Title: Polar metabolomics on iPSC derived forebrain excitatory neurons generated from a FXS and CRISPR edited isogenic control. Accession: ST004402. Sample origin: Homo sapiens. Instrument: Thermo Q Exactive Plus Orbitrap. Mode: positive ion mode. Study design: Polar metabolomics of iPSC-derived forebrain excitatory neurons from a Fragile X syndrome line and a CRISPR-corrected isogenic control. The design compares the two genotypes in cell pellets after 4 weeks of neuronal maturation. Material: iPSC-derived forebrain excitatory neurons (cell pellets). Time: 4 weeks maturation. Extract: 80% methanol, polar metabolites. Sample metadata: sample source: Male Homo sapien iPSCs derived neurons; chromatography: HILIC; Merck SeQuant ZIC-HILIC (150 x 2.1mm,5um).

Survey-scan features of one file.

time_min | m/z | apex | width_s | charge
5.81 | 278.065 | 2.3e5 | 33 | -
5.83 | 79.042 | 3.9e5 | 21 | -
5.83 | 87.094 | 3.9e5 | 9 | -
5.83 | 239.144 | 3.8e5 | 13 | -
5.83 | 239.065 | 2.7e5 | 16 | -
5.83 | 239.154 | 2.0e5 | 18 | -
5.83 | 154.053 | 1.5e5 | 33 | -
5.86 | 133.099 | 5.0e5 | 17 | -
5.86 | 115.076 | 1.5e5 | 26 | -
5.86 | 502.185 | 1.3e5 | 9 | -
5.88 | 132.116 | 2.8e5 | 9 | -
5.88 | 86.105 | 2.4e5 | 13 | -
5.88 | 239.147 | 2.3e5 | 6 | -
5.88 | 105.045 | 1.6e5 | 19 | -
5.88 | 87.027 | 1.2e5 | 16 | -
5.90 | 535.120 | 3.8e5 | 26 | -
5.90 | 235.075 | 1.7e5 | 17 | -
5.90 | 740.283 | 1.4e5 | 7 | -
5.90 | 132.152 | 9.5e4 | 9 | -
5.93 | 297.159 | 4.2e5 | 24 | -
5.93 | 388.156 | 3.5e5 | 10 | -
5.93 | 87.094 | 2.6e5 | 9 | -
5.93 | 155.118 | 2.1e5 | 31 | -
5.93 | 155.154 | 1.6e5 | 7 | -
5.93 | 240.180 | 1.4e5 | 146 | -
5.93 | 94.066 | 7.6e4 | 30 | -
5.95 | 759.266 | 4.4e5 | 13 | 1
5.95 | 710.274 | 2.8e5 | 11 | -
5.95 | 279.059 | 2.8e5 | 31 | -
5.95 | 753.250 | 2.7e5 | 11 | -
5.95 | 102.055 | 2.2e5 | 14 | -
5.95 | 734.568 | 2.1e5 | 11 | -
5.95 | 213.123 | 1.7e5 | 16 | -
5.95 | 188.078 | 1.6e5 | 10 | -
5.95 | 241.154 | 1.5e5 | 59 | -
5.95 | 656.211 | 1.5e5 | 10 | -
5.95 | 158.118 | 1.4e5 | 23 | -
5.95 | 255.101 | 1.2e5 | 16 | -
5.95 | 760.584 | 1.1e5 | 14 | -
5.95 | 146.118 | 8.8e4 | 25 | -
